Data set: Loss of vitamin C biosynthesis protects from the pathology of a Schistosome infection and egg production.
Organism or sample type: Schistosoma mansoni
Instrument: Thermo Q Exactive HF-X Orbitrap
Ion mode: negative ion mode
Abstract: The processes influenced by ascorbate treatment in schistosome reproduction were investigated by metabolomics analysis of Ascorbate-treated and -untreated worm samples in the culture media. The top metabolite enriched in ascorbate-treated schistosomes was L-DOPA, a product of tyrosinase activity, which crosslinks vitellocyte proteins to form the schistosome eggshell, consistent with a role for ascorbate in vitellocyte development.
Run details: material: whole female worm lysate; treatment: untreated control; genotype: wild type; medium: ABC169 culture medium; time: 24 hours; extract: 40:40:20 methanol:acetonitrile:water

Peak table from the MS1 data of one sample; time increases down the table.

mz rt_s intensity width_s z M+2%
228.099 493 2.0e5 10 - -
89.024 493 1.9e5 7 - -
515.090 493 1.8e5 13 - -
334.126 493 1.7e5 14 - -
403.556 493 1.6e5 14 - -
303.084 493 1.6e5 30 - -
76.520 493 1.6e5 10 - -
510.144 493 1.5e5 8 - -
119.059 493 1.5e5 17 - -
223.028 493 1.1e5 25 - -
330.055 493 1.0e5 7 - -
177.034 493 1.0e5 5 - -
161.046 494 2.9e6 13 - -
184.002 494 2.8e5 10 - -
497.093 494 1.9e5 7 - -
331.055 494 1.7e5 8 - -
250.031 494 1.6e5 10 - -
535.049 494 1.3e5 5 - -
244.023 494 1.1e5 13 - -
189.077 494 1.0e5 32 - -
215.056 494 1.0e5 19 - -
168.028 495 1.5e6 8 - -
315.081 495 9.4e5 7 1 -
305.975 495 2.9e5 7 - -
211.001 495 2.8e5 15 - -
337.063 495 2.6e5 7 - -
329.062 495 2.2e5 10 - -
353.037 495 2.0e5 7 - -
359.045 495 2.0e5 8 - -
99.045 495 1.9e5 15 - -
375.019 495 1.8e5 7 - -
513.067 495 1.6e5 6 - -
204.004 495 1.2e5 8 - -
244.014 495 1.1e5 7 - -
113.061 495 1.1e5 27 - -
350.040 495 1.1e5 13 - -
247.094 496 1.3e6 11 1 -
146.012 496 9.0e5 6 - -
188.056 496 2.8e5 10 - -
228.049 496 2.4e5 10 - -
265.019 496 2.3e5 9 - -
266.005 496 1.6e5 16 - -
329.081 496 1.4e5 23 - -
450.173 496 1.1e5 13 - -
94.981 497 2.9e6 7 - -
301.065 497 2.6e5 8 - -
343.091 497 1.9e5 9 - -
161.049 497 1.6e5 3 - -
255.307 497 1.2e5 14 - -
295.094 498 1.7e5 15 - -
89.040 498 1.1e5 14 - -
230.013 500 3.2e6 10 1 4
170.997 500 4.2e5 48 - -
168.836 500 3.5e5 10 - -
280.104 500 1.2e5 14 - -
160.062 500 1.1e5 23 - -
208.935 501 1.3e6 16 - -
170.833 501 4.8e5 11 - -
213.186 501 1.2e5 43 - -
283.192 501 1.1e5 34 - -
287.050 502 4.6e5 6 - -
88.042 502 3.0e5 5 - -
251.989 502 1.1e5 10 - -
198.954 502 1.0e5 41 - -
115.004 503 6.4e5 13 - -
154.012 503 3.5e5 9 - -
305.996 503 1.8e5 9 - -
202.036 503 1.7e5 17 - -
236.015 503 1.4e5 9 - -
100.986 503 1.4e5 45 - -
286.912 503 1.4e5 14 - -
174.829 503 1.1e5 9 - -
331.126 503 1.1e5 7 - -
620.138 503 1.0e5 5 - -
296.082 503 9.7e4 8 - -
428.026 504 1.5e6 9 1 -
487.100 504 8.6e5 9 1 -
210.932 504 5.5e5 15 - -
194.906 504 5.5e5 18 - -
547.121 504 3.3e5 9 1 -
173.045 504 2.5e5 47 - -
186.041 504 2.3e5 23 - -
172.830 504 2.3e5 10 - -
326.111 504 2.3e5 29 - -
85.004 504 2.2e5 72 - -
175.061 504 2.0e5 19 - -
158.970 504 1.4e5 25 - -
235.954 504 1.4e5 11 - -
429.058 504 1.2e5 10 - -
137.996 504 1.1e5 23 - -
204.030 504 1.0e5 8 - -
175.047 504 1.0e5 7 - -
336.899 504 9.7e4 9 - -
170.045 505 2.2e5 6 - -
181.009 505 1.3e5 23 - -
137.967 505 1.2e5 21 - -
104.035 506 2.6e6 5 - -
274.105 506 2.1e6 5 - -
134.865 506 1.8e6 5 - -
96.977 506 1.5e6 8 - -
377.086 506 1.3e6 5 - -
166.054 506 1.2e6 57 - -
180.067 506 1.0e6 5 - -
270.102 506 8.2e5 86 1 -
540.054 506 7.7e5 5 - -
131.046 506 7.3e5 5 - -
94.964 506 6.9e5 7 - -
134.866 506 6.7e5 6 - -
168.029 506 5.6e5 5 - -
127.051 506 5.3e5 5 - -
379.083 506 5.2e5 7 - -
148.044 506 4.4e5 5 - -
232.925 506 4.0e5 9 - -
311.169 506 3.5e5 55 - -
268.946 506 3.3e5 6 - -
116.972 506 2.8e5 21 - -
94.997 506 2.8e5 8 - -
195.051 506 2.5e5 5 - -
95.980 506 2.4e5 11 - -
224.166 506 2.0e5 24 - -
174.992 506 1.9e5 18 - -
297.153 506 1.6e5 23 - -
142.996 506 1.5e5 22 - -
173.957 506 1.5e5 17 - -
247.971 506 1.5e5 14 - -
196.065 506 1.5e5 14 - -
178.051 506 1.2e5 9 - -
140.986 506 1.1e5 14 - -
119.011 508 1.6e5 39 - -
248.024 508 1.6e5 15 - -
209.934 508 1.4e5 15 - -
170.046 509 3.5e5 6 - -
293.176 509 9.9e4 24 - -
218.067 510 1.8e6 7 1 -
203.067 510 1.5e6 22 1 -
185.057 510 5.4e5 10 - -
265.083 510 2.5e5 10 - -
326.049 510 1.3e5 7 - -
180.059 511 2.8e6 5 - -
329.030 511 1.4e6 9 - -
164.011 511 5.2e5 10 - -
260.999 511 3.7e5 11 - -
503.161 511 1.4e5 13 - -
229.083 511 1.2e5 14 - -
760.263 511 1.2e5 9 - -
361.007 512 1.2e6 17 - -
174.041 512 1.1e6 10 - -
188.963 512 1.0e6 7 - -
374.157 512 6.3e5 11 1 -
120.012 512 2.4e5 10 - -
450.173 512 1.8e5 11 - -
379.628 512 1.3e5 7 - -
247.094 513 2.5e6 8 1 -
121.032 513 5.4e5 6 - -
215.067 513 3.3e5 13 - -
192.988 513 2.8e5 7 - -
273.157 513 1.9e5 13 - -
291.049 514 2.4e6 7 - -
179.060 514 1.4e6 11 1 -
179.041 514 3.6e5 9 - -
140.012 514 2.9e5 10 - -
357.104 514 2.9e5 11 - -
173.093 514 1.9e5 7 - -
351.012 514 1.8e5 8 - -
103.040 514 1.8e5 15 - -
366.976 514 1.7e5 10 - -
217.024 514 1.4e5 9 - -
243.067 514 1.3e5 13 - -
179.101 516 2.3e6 10 - -
179.013 516 1.8e6 13 - -
282.033 516 1.0e6 15 - -
239.086 516 8.5e5 9 - -
260.023 516 4.4e5 14 - -
554.158 516 3.9e5 9 - -
546.172 516 2.8e5 9 - -
169.098 516 2.6e5 23 - -
463.093 516 2.2e5 9 - -
367.238 516 1.8e5 8 - -
161.084 516 1.8e5 11 - -
127.040 516 1.6e5 19 - -
238.109 516 1.5e5 11 - -
216.971 516 1.3e5 8 - -
89.040 516 1.1e5 16 - -
125.024 517 2.9e6 11 1 -
99.009 517 1.6e6 11 - -
221.012 517 6.4e5 13 - -
97.029 517 4.7e5 8 - -
334.126 517 3.2e5 8 - -
177.040 517 2.8e5 17 - -
470.143 517 2.8e5 11 - -
95.014 517 2.2e5 10 - -
265.019 517 2.2e5 7 - -
158.989 517 2.0e5 15 - -
471.079 517 2.0e5 11 - -
278.981 517 1.7e5 14 - -
349.095 517 1.7e5 8 - -
119.059 517 1.6e5 11 - -
153.030 517 1.4e5 18 - -
77.820 517 1.0e5 9 - -
300.049 518 2.3e6 9 - -
